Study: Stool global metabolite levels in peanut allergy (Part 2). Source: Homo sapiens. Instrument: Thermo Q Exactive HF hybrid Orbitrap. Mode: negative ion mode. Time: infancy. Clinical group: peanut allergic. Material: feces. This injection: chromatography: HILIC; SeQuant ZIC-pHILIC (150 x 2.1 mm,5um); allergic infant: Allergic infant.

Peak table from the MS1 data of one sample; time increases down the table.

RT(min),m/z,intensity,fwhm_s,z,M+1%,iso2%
3.31,211.1447,4.1e5,15,-,-,-
3.34,243.1236,3.2e7,15,1,10,-
3.34,218.1289,1.6e7,17,2,20,-
3.34,266.6555,4.5e6,15,2,23,-
3.34,437.2655,3.1e6,17,1,19,-
3.34,403.2488,2.1e6,15,1,24,-
3.34,247.1624,1.1e6,25,2,34,-
3.34,295.1659,5.8e5,17,2,33,-
3.34,445.1900,5.5e5,15,-,-,-
3.34,302.1739,4.6e5,17,2,41,-
3.34,449.3272,3.9e5,17,1,30,-
3.37,391.2856,3.5e7,14,1,22,2
3.37,200.0923,1.0e7,15,1,6,-
3.37,178.5804,5.8e6,10,2,12,-
3.37,239.6318,5.3e6,12,2,16,-
3.37,389.1819,2.7e6,19,1,18,-
3.37,358.1693,2.0e6,14,1,17,-
3.37,409.2093,1.2e6,11,1,18,-
3.37,480.2716,1.0e6,12,1,24,-
3.37,224.0614,9.2e5,14,2,25,-
3.37,156.1023,6.8e5,12,-,-,-
3.37,129.0910,3.9e5,10,-,-,-
3.41,231.0513,3.4e7,12,2,20,-
3.41,232.0492,2.3e6,12,2,20,-
3.41,246.0745,2.0e6,15,2,24,-
3.41,227.1072,1.9e6,12,2,22,-
3.41,93.0334,5.2e5,16,-,-,-
3.41,455.2220,4.1e5,10,-,-,-
3.41,271.1663,4.0e5,14,-,-,-
3.43,234.1094,4.6e7,12,2,26,-
3.43,199.0759,1.7e7,12,1,9,-
3.43,211.1210,1.2e7,14,2,18,-
3.43,269.1142,2.7e6,10,1,12,-
3.43,294.1479,2.3e6,10,2,30,-
3.43,423.2498,2.1e6,14,1,19,-
3.43,206.0999,1.6e6,12,2,23,-
3.43,589.3030,8.9e5,10,1,26,-
3.43,164.9774,8.2e5,10,-,-,-
3.43,312.1927,6.9e5,10,-,-,-
3.43,305.1245,4.2e5,14,-,-,-
